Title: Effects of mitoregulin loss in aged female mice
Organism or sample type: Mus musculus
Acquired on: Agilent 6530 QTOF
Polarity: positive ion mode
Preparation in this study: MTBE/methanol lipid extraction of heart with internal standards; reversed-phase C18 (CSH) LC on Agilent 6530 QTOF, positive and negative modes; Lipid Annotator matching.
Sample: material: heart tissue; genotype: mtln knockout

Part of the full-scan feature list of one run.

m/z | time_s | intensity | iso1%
1065.163 | 242 | 7.8e3 | 131
445.392 | 242 | 7.4e3 | -
486.435 | 242 | 6.8e3 | -
476.320 | 242 | 6.7e3 | -
210.179 | 242 | 5.9e3 | -
109.101 | 242 | 5.3e3 | -
217.104 | 242 | 4.4e3 | -
234.204 | 242 | 3.9e3 | -
800.520 | 242 | 2.6e3 | 60
286.238 | 242 | 2.4e3 | -
611.387 | 242 | 2.4e3 | -
149.132 | 242 | 2.2e3 | -
476.429 | 242 | 2.1e3 | -
441.314 | 242 | 2.1e3 | -
227.202 | 243 | 2.9e4 | -
710.780 | 243 | 2.6e4 | 68
521.291 | 243 | 2.3e4 | 22
523.308 | 243 | 2.1e4 | -
333.236 | 243 | 1.6e4 | 24
533.337 | 243 | 1.1e4 | 40
602.461 | 243 | 4.8e3 | -
441.787 | 243 | 3.0e3 | -
589.450 | 243 | 2.9e3 | -
718.553 | 243 | 2.6e3 | -
501.346 | 243 | 2.4e3 | -
262.149 | 243 | 2.1e3 | -
711.783 | 244 | 3.7e3 | -
495.332 | 244 | 3.1e3 | -
496.342 | 244 | 2.1e3 | -
533.087 | 245 | 9.0e3 | 86
555.503 | 245 | 2.4e3 | -
494.331 | 245 | 2.1e3 | -
426.670 | 245 | 2.0e3 | -
1050.656 | 245 | 1.8e4 | 67
609.275 | 245 | 1.8e4 | 30
553.212 | 245 | 1.6e4 | -
1072.637 | 245 | 1.0e4 | 65
665.335 | 245 | 9.8e3 | 38
738.431 | 245 | 7.5e3 | -
764.444 | 245 | 5.1e3 | 45
617.910 | 245 | 3.2e3 | -
617.661 | 245 | 2.4e3 | 93
780.472 | 245 | 2.1e3 | -
814.842 | 245 | 1.9e3 | 116
687.318 | 246 | 1.6e4 | 39
703.292 | 246 | 3.7e3 | 46
649.434 | 246 | 2.1e3 | -
782.484 | 246 | 1.9e3 | -
256.227 | 247 | 1.6e4 | 17
465.315 | 247 | 1.1e4 | 34
272.223 | 247 | 6.5e3 | -
254.212 | 247 | 5.5e3 | -
981.473 | 247 | 4.1e3 | 51
967.459 | 247 | 3.9e3 | 51
587.708 | 247 | 3.8e3 | -
441.789 | 247 | 3.1e3 | -
483.241 | 247 | 2.6e3 | -
611.635 | 247 | 2.3e3 | 54
278.209 | 247 | 2.2e3 | -
486.449 | 247 | 3.0e4 | -
460.272 | 247 | 4.1e3 | -
384.785 | 247 | 3.5e3 | -
767.608 | 247 | 2.7e3 | -
618.404 | 247 | 2.3e3 | -
505.334 | 247 | 2.2e3 | -
384.320 | 248 | 3.8e3 | -
527.478 | 248 | 3.5e3 | -
326.304 | 249 | 6.2e3 | 23
628.472 | 249 | 2.2e3 | -
525.497 | 249 | 2.1e3 | -
539.352 | 249 | 2.0e3 | -
250.178 | 250 | 2.9e4 | 17
211.169 | 250 | 2.5e4 | 14
459.415 | 250 | 2.4e4 | 30
208.169 | 250 | 1.9e4 | -
193.158 | 250 | 1.9e4 | -
198.184 | 250 | 1.8e4 | 18
209.158 | 250 | 1.8e4 | -
777.654 | 250 | 1.7e4 | 45
175.147 | 250 | 1.2e4 | 17
191.142 | 250 | 1.1e4 | 23
362.303 | 250 | 1.1e4 | -
386.327 | 250 | 1.1e4 | 29
173.132 | 250 | 1.1e4 | 17
181.158 | 250 | 8.4e3 | -
163.147 | 250 | 8.2e3 | 17
445.394 | 250 | 6.5e3 | -
340.321 | 250 | 5.2e3 | -
641.862 | 250 | 5.2e3 | 60
234.203 | 250 | 4.8e3 | -
109.101 | 250 | 4.7e3 | -
417.368 | 250 | 3.8e3 | -
210.173 | 250 | 3.6e3 | -
194.158 | 250 | 3.0e3 | -
107.085 | 250 | 3.0e3 | -
295.175 | 250 | 2.9e3 | -
635.421 | 250 | 2.8e3 | -
476.433 | 250 | 2.3e3 | -
800.529 | 250 | 2.3e3 | -
477.644 | 250 | 2.2e3 | 74
149.132 | 250 | 2.2e3 | -
853.187 | 250 | 2.2e3 | -
147.116 | 250 | 2.0e3 | -
640.143 | 250 | 2.0e3 | -
221.174 | 250 | 2.8e4 | -
489.637 | 250 | 1.5e4 | 82
266.171 | 250 | 1.3e4 | 19
222.181 | 250 | 1.1e4 | 14
220.167 | 250 | 7.3e3 | -
584.450 | 250 | 7.0e3 | 32
249.171 | 250 | 7.0e3 | -
500.430 | 250 | 4.8e3 | 50
294.169 | 250 | 4.2e3 | -
546.362 | 250 | 3.3e3 | -
719.631 | 250 | 3.3e3 | -
1466.887 | 250 | 3.0e3 | 100
809.565 | 250 | 2.6e3 | -
287.186 | 250 | 2.3e3 | -
626.064 | 250 | 1.9e3 | -
594.035 | 250 | 1.9e3 | 107
377.263 | 251 | 1.2e4 | 30
421.196 | 251 | 7.1e3 | 40
626.456 | 251 | 5.5e3 | 44
806.608 | 251 | 3.9e3 | 56
157.049 | 251 | 3.8e3 | -
335.313 | 251 | 3.3e3 | -
350.305 | 251 | 3.1e3 | -
214.180 | 251 | 2.7e3 | -
630.069 | 252 | 6.9e3 | 116
944.597 | 252 | 3.6e3 | 123
363.255 | 252 | 3.5e3 | -
269.176 | 252 | 3.3e3 | -
556.422 | 252 | 2.8e3 | -
682.769 | 252 | 2.6e3 | -
798.581 | 252 | 2.6e3 | 54
473.054 | 252 | 2.0e3 | -
620.401 | 253 | 2.2e3 | -
328.321 | 254 | 2.3e4 | 22
531.275 | 254 | 1.7e4 | 37
618.388 | 254 | 6.0e3 | 40
334.310 | 255 | 1.4e4 | -
632.387 | 255 | 4.1e3 | 45
695.558 | 255 | 3.3e3 | 41
533.329 | 255 | 2.6e3 | -
632.046 | 255 | 2.2e3 | -
410.399 | 255 | 2.3e4 | 29
640.408 | 255 | 7.3e3 | 93
517.338 | 255 | 3.3e3 | -
960.112 | 255 | 3.0e3 | 106
565.367 | 255 | 2.3e3 | -
632.713 | 255 | 2.1e3 | -
861.221 | 255 | 2.0e3 | 172
406.255 | 256 | 5.3e3 | -
303.129 | 256 | 3.2e3 | -
552.403 | 256 | 3.2e3 | -
646.168 | 256 | 2.9e3 | 47
681.766 | 256 | 2.6e3 | 112
481.063 | 256 | 2.5e3 | -
486.420 | 257 | 9.0e3 | -
437.269 | 257 | 6.3e3 | -
416.338 | 257 | 5.8e3 | -
567.365 | 257 | 4.6e3 | 89
480.812 | 257 | 2.8e3 | 80
480.562 | 257 | 2.4e3 | -
456.401 | 257 | 2.3e3 | -
239.222 | 257 | 2.2e3 | -
850.544 | 257 | 8.1e3 | 91
317.145 | 257 | 4.9e3 | -
646.422 | 257 | 4.8e3 | 49
646.670 | 257 | 3.9e3 | -
444.370 | 257 | 2.7e3 | -
743.450 | 257 | 2.7e3 | 111
385.269 | 257 | 2.4e3 | -
389.261 | 258 | 3.7e3 | -
384.775 | 258 | 3.4e3 | -
435.309 | 259 | 5.8e3 | -
225.208 | 259 | 2.5e3 | -
455.334 | 259 | 1.5e4 | 28
454.426 | 259 | 4.6e3 | -
682.425 | 259 | 4.2e3 | -
450.377 | 259 | 3.6e3 | 36
261.133 | 259 | 3.5e3 | -
331.161 | 259 | 2.6e3 | -
429.244 | 259 | 2.5e3 | -
618.399 | 259 | 2.4e3 | -
414.272 | 261 | 4.1e3 | -
322.309 | 262 | 7.8e3 | 31
514.321 | 262 | 2.5e3 | -
533.340 | 262 | 2.1e3 | -
714.484 | 262 | 2.0e3 | -
656.435 | 262 | 1.8e4 | 50
586.358 | 262 | 1.4e4 | 55
284.294 | 262 | 1.0e4 | 24
670.450 | 262 | 8.0e3 | 51
433.243 | 262 | 6.3e3 | -
569.333 | 262 | 5.6e3 | 44
421.195 | 262 | 4.3e3 | -
488.303 | 262 | 2.0e3 | -
502.317 | 263 | 1.3e4 | 46
544.391 | 263 | 1.3e4 | 38
